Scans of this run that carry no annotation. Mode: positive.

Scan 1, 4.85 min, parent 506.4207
88.077	13
88.113	65
100.112	2
116.106	2
377.095	4
418.379	7
446.367	5
471.237	4
489.210	2
506.415	100

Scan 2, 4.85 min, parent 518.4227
55.057	2
83.089	3
100.113	55
419.318	3
419.368	2
432.311	1
459.250	3
518.420	100

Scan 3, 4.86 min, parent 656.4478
119.086	21
309.049	9
383.241	10
467.375	14
579.316	10
591.382	9
621.410	8
639.315	24
639.426	100
656.450	96

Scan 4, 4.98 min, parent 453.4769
88.113	20
100.113	73
102.124	9
239.146	13
240.149	15
333.135	11
354.307	9
354.373	100
393.298	30
453.476	95

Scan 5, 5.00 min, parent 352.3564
59.066	1
74.099	1
84.083	1
86.097	1
88.115	1
201.044	1
279.095	11
310.176	2
335.275	2
352.359	100

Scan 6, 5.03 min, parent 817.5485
163.112	7
219.173	15
470.224	7
576.269	21
632.330	34
688.394	71
713.497	6
744.458	20
800.519	8
817.549	100

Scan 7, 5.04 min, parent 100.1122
53.042	5
55.058	100
83.088	87
100.115	89

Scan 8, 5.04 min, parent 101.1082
55.058	13
56.062	16
59.063	28
60.045	2
73.065	1
84.092	16
101.109	100

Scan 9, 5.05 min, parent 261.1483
54.995	20
98.977	100
99.981	26
140.003	29
141.007	40
158.997	31
159.030	44
160.034	21
220.101	18
242.984	19

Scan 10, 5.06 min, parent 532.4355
83.087	4
89.061	2
100.114	53
277.220	1
433.329	1
449.279	2
469.372	2
515.363	4
532.434	100

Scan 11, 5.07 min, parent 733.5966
184.073	29
675.544	100
733.596	16

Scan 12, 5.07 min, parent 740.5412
184.074	23
364.268	23
616.394	31
639.450	25
680.553	33
682.554	38
697.527	97
698.528	100
699.529	33
722.514	91

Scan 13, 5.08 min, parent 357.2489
86.099	4
104.108	3
118.919	7
162.948	33
213.118	4
222.019	13
264.269	16
348.244	27
348.263	3
357.248	100

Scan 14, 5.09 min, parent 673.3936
59.062	7
184.072	100
578.073	76
614.169	45
655.492	35

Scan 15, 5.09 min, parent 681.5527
59.062	1
468.479	2
492.480	2
498.486	13
509.177	2
565.243	1
621.308	7
622.475	33
664.441	1
681.552	100

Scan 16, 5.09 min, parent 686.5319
146.980	2
184.073	37
474.470	5
492.485	3
514.458	26
638.453	39
675.543	100
686.525	36

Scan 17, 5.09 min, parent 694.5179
74.099	1
346.016	1
448.777	3
474.470	7
492.478	9
579.535	22
610.388	2
654.406	2
664.978	7
694.517	100

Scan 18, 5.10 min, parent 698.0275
146.981	3
474.460	3
492.488	3
514.460	68
515.466	22
638.154	3
638.449	100
639.455	34
698.027	14

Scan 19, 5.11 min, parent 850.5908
184.072	17
791.517	3
832.584	84
850.591	100

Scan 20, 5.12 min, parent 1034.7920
638.450	19
644.293	3
697.528	100
698.526	3
1034.790	63

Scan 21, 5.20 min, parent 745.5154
184.073	3
219.174	18
220.178	9
449.207	3
633.336	8
642.422	9
687.546	4
689.401	10
713.489	100
745.518	37

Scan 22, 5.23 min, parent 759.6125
184.074	26
701.560	100

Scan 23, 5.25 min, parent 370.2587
93.071	2
118.919	8
162.946	36
184.072	4
222.017	7
240.019	2
262.253	20
264.273	2
361.255	35
370.257	100

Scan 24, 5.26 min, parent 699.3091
119.084	24
120.091	24
184.069	10
516.460	16
540.491	17
639.174	100
640.449	36
640.470	9
654.444	60

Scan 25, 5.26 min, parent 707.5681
494.489	2
500.480	3
518.504	1
524.501	16
648.493	30
707.567	100

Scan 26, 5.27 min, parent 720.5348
621.348	100
720.530	19

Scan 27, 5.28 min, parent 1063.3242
184.073	11
664.461	5
664.483	8
665.467	6
701.556	62
702.558	28
723.499	4
723.542	47
724.534	21
1063.327	100

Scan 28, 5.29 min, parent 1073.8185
540.477	4
664.468	13
723.542	100
724.560	3
1073.810	77

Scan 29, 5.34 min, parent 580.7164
88.113	33
165.091	31
431.388	100
463.404	19
507.270	22
527.481	33
545.490	59
563.330	31
563.429	37
580.715	71

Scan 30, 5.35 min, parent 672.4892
119.086	14
120.089	7
521.374	2
535.385	4
654.433	2
654.525	3
655.446	100

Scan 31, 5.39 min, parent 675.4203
184.073	100
615.157	3
615.188	5
616.162	3
617.167	5
617.202	4
657.532	8
673.365	2
675.422	69

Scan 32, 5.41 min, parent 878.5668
601.519	100
861.547	15
878.567	19

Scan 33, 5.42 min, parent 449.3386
57.076	2
59.064	37
100.122	2
290.191	3
350.336	4
366.179	4
431.391	16
449.340	100

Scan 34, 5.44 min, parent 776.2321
281.052	22
341.019	20
355.070	49
371.102	50
429.089	27
445.120	30
503.109	19
519.138	8
741.193	21
776.233	100

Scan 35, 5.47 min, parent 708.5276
88.114	5
184.071	3
488.474	7
506.497	8
525.502	3
649.498	5
678.982	3
679.002	4
691.390	4
708.535	100

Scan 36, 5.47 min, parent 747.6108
184.073	30
689.557	100
747.602	41

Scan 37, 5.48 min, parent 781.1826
124.998	3
184.073	100
185.076	9
711.546	7
781.189	56

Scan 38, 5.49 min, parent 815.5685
184.074	7
219.175	26
233.191	9
599.506	5
626.522	5
756.545	6
757.548	27
798.538	6
812.958	4
815.567	100

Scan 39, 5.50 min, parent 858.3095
59.064	3
100.113	14
184.075	4
573.291	5
685.062	8
776.500	8
776.531	5
798.531	3
800.546	5
858.309	100

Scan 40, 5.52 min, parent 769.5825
184.074	10
310.310	4
528.473	3
586.524	8
652.461	3
710.420	4
710.521	3
711.546	11
751.547	3
769.576	100

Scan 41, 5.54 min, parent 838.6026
184.074	13
561.520	3
694.454	3
753.523	10
755.533	3
780.553	100
820.617	10
838.608	39

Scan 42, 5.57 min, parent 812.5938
184.074	19
502.329	3
752.503	4
752.521	2
754.536	100
794.601	18
812.590	67

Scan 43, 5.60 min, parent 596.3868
184.068	3
221.084	6
267.003	7
383.138	4
439.204	48
495.258	46
495.297	2
551.328	55
596.382	100

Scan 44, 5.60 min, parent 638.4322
88.113	5
223.052	3
271.203	3
279.116	2
335.176	4
453.123	6
509.185	18
565.250	15
621.311	100
638.427	27

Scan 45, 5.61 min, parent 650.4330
100.115	14
339.286	6
439.204	1
551.328	3
615.501	10
650.433	100

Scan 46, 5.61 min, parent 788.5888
184.074	17
730.538	100
788.592	39

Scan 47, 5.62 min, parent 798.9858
184.061	25
184.078	100
780.572	69
781.491	69

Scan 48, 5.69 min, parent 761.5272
184.073	43
185.079	5
186.075	3
616.186	3
620.464	4
703.576	100

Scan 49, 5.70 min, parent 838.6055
184.073	12
780.554	100
838.603	30

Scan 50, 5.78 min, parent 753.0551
184.074	34
524.309	3
542.488	13
619.469	20
666.484	25
703.574	60
725.554	100
743.455	8
743.482	5
753.046	20

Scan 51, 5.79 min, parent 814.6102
184.073	14
756.551	100
814.603	26

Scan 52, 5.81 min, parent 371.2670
118.923	5
136.932	6
162.947	28
166.065	3
184.075	3
222.023	8
239.131	4
264.264	10
362.262	33
371.264	100

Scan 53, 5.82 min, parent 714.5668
184.073	42
502.495	2
520.511	3
542.488	24
573.484	60
666.480	42
703.574	100
704.577	3

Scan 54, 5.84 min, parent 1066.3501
184.073	20
185.073	3
542.494	8
543.491	3
666.481	8
703.573	100
704.576	48
725.554	63
726.553	30
1066.337	72

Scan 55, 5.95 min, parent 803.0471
184.074	28
219.175	15
502.326	11
503.331	8
619.467	33
743.461	23
744.553	100
745.552	16
751.582	7
803.042	86

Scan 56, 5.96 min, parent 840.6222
184.074	13
782.568	100
840.615	25

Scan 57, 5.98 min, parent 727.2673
59.064	16
184.073	32
542.485	13
543.476	40
543.525	13
544.504	63
586.487	33
667.481	18
668.499	100
725.547	40

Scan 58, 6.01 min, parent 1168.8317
727.567	4
727.587	4
751.566	14
752.555	3
752.583	6
754.524	4
780.536	5
804.521	5
804.556	11
1168.831	100

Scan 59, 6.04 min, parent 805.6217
146.983	1
184.073	37
600.507	3
621.480	3
622.490	18
732.546	3
745.477	3
746.481	20
782.572	13
805.614	100

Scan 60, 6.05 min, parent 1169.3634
703.563	59
725.555	80
726.575	57
727.566	59
728.584	41
804.544	46
805.563	33
806.559	54
828.556	100
829.566	43

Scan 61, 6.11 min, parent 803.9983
184.072	100
185.074	11
621.481	11
745.468	17
745.566	3
782.570	80
783.537	11
783.570	96
783.622	3
784.573	49

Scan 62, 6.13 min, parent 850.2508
267.001	4
281.051	10
341.021	10
355.070	38
371.102	24
429.091	13
445.118	15
503.117	3
815.215	12
850.245	100

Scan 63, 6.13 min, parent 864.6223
184.073	12
806.569	100
864.623	21

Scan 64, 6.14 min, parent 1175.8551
717.593	16
739.552	32
740.580	13
783.561	23
783.582	20
784.561	53
785.569	20
804.552	16
828.555	19
1175.840	100

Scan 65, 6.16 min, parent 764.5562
184.073	3
579.534	26
623.504	100

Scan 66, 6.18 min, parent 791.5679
184.073	25
185.075	2
782.568	100
783.571	89
791.577	53

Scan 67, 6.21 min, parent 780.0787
184.073	38
185.078	6
575.503	3
597.484	12
721.476	14
758.566	56
759.572	100
760.577	41

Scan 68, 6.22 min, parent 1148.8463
184.073	8
597.492	4
721.481	8
722.479	4
758.568	69
759.567	31
780.547	100
781.552	44
1148.836	51

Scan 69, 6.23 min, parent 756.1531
124.996	4
184.073	100
185.075	5

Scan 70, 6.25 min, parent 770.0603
184.073	16
579.535	11
580.537	100
581.544	6
721.477	8
722.483	6
752.547	7
758.566	55
759.566	50
770.058	14

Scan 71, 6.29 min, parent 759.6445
86.099	4
125.001	10
184.074	100
185.076	42
496.341	2
497.343	4
576.507	2
757.148	12

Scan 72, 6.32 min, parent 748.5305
184.072	9
185.076	2
359.257	17
361.274	6
388.261	4
390.277	13
482.265	2
607.506	11
730.517	2
748.539	100

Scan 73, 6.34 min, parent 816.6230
184.073	22
675.535	3
758.567	100

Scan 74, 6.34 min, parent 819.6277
184.072	100
185.078	12
647.506	11
760.571	14
761.573	82
784.590	21
785.595	14
806.555	13
807.568	23
808.576	51

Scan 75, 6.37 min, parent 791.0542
125.000	3
184.073	100
185.077	3
550.324	5
605.560	3
649.516	18
649.915	3
650.525	9
784.586	3
791.051	34

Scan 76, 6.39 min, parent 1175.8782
184.073	27
758.571	39
759.575	36
782.563	26
784.584	100
785.584	82
806.570	53
807.565	37
808.577	52
809.591	23

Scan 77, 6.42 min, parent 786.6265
86.098	2
125.000	6
184.073	100
185.076	54
186.078	27
784.076	10

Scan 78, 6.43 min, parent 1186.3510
758.584	12
780.546	14
782.561	11
784.583	49
785.605	10
804.559	21
806.559	46
807.564	12
830.561	11
1186.348	100

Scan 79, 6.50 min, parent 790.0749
184.072	61
605.498	12
649.529	14
730.478	27
731.601	55
772.566	16
773.595	13
784.579	69
785.585	24
790.068	100

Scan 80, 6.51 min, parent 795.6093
184.072	100
185.077	17
186.078	8
612.506	14
623.501	12
654.531	5
736.497	23
747.493	15
784.585	100
785.593	5

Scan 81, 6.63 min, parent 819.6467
184.073	73
185.076	10
760.585	9
761.586	100
810.600	3
811.601	2

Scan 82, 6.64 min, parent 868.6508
184.073	13
768.560	3
768.588	6
785.604	3
810.597	100
868.640	12

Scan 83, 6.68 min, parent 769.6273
125.001	3
184.074	100
185.077	16
628.537	9
760.585	55
761.589	53
767.141	2

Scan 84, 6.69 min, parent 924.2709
266.998	4
281.050	7
341.020	11
355.071	28
371.102	25
429.088	21
445.121	15
503.105	4
889.235	14
924.267	100

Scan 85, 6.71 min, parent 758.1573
125.000	3
184.073	100

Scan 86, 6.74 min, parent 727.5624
337.273	31
338.278	33
390.277	16
391.282	15
585.522	8
586.527	100
709.540	2

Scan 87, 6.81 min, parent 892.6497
184.074	23
506.371	25
526.332	43
652.525	55
652.555	27
793.557	53
832.518	38
834.594	100
834.621	35
892.649	61

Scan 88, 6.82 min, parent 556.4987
257.210	17
283.228	8
285.239	4
311.259	12
313.277	7
339.289	16
521.454	100
539.424	3
539.464	7
556.496	20

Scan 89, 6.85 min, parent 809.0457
146.982	12
184.073	83
603.538	17
625.514	83
749.509	100
750.515	11
786.595	17
787.608	13
788.599	9
789.605	11

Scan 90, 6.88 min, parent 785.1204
124.999	4
184.073	100
185.075	9
723.495	2
760.575	4
760.609	2
761.573	7
766.627	2
781.542	2
782.556	8

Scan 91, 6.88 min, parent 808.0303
184.073	63
502.338	8
603.540	4
625.512	26
749.510	21
786.599	90
787.600	100
788.608	37
805.589	4
808.033	4

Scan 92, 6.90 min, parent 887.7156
184.072	20
185.080	2
786.596	100
787.605	55
788.600	24
808.589	2

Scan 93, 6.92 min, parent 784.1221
125.000	3
184.073	100
185.077	5
758.573	5
759.582	4
762.578	2
780.552	4
781.542	4
782.080	3
782.572	4

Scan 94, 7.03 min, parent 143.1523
59.063	12
60.049	1
60.083	1
84.084	6
101.037	1
101.109	11
102.094	1
143.155	100

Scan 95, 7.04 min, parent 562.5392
89.061	4
133.085	5
195.119	40
264.264	8
264.275	4
363.313	8
377.316	7
517.454	14
517.495	3
562.539	100

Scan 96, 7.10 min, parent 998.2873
281.051	9
341.017	10
355.070	26
371.101	27
429.088	21
445.120	18
503.106	11
519.137	4
963.250	16
998.286	100

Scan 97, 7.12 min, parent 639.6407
88.113	38
264.271	33
282.273	20
534.531	65
540.522	11
552.528	65
566.243	15
566.354	15
622.323	18
639.633	100

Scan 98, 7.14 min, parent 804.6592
184.073	16
386.273	3
387.279	2
418.298	2
745.488	4
746.603	100
804.649	30

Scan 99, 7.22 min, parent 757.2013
124.997	3
184.072	39
185.077	6
394.308	3
425.301	16
579.532	100
580.534	6
580.546	11

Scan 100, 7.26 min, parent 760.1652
125.000	2
184.074	100
185.076	5

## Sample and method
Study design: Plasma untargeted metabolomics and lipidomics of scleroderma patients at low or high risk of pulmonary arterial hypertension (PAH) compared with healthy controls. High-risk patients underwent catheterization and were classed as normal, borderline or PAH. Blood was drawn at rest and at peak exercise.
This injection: run type: pooled QC; method: reversed-phase LC-MS, positive mode, QTOF
Data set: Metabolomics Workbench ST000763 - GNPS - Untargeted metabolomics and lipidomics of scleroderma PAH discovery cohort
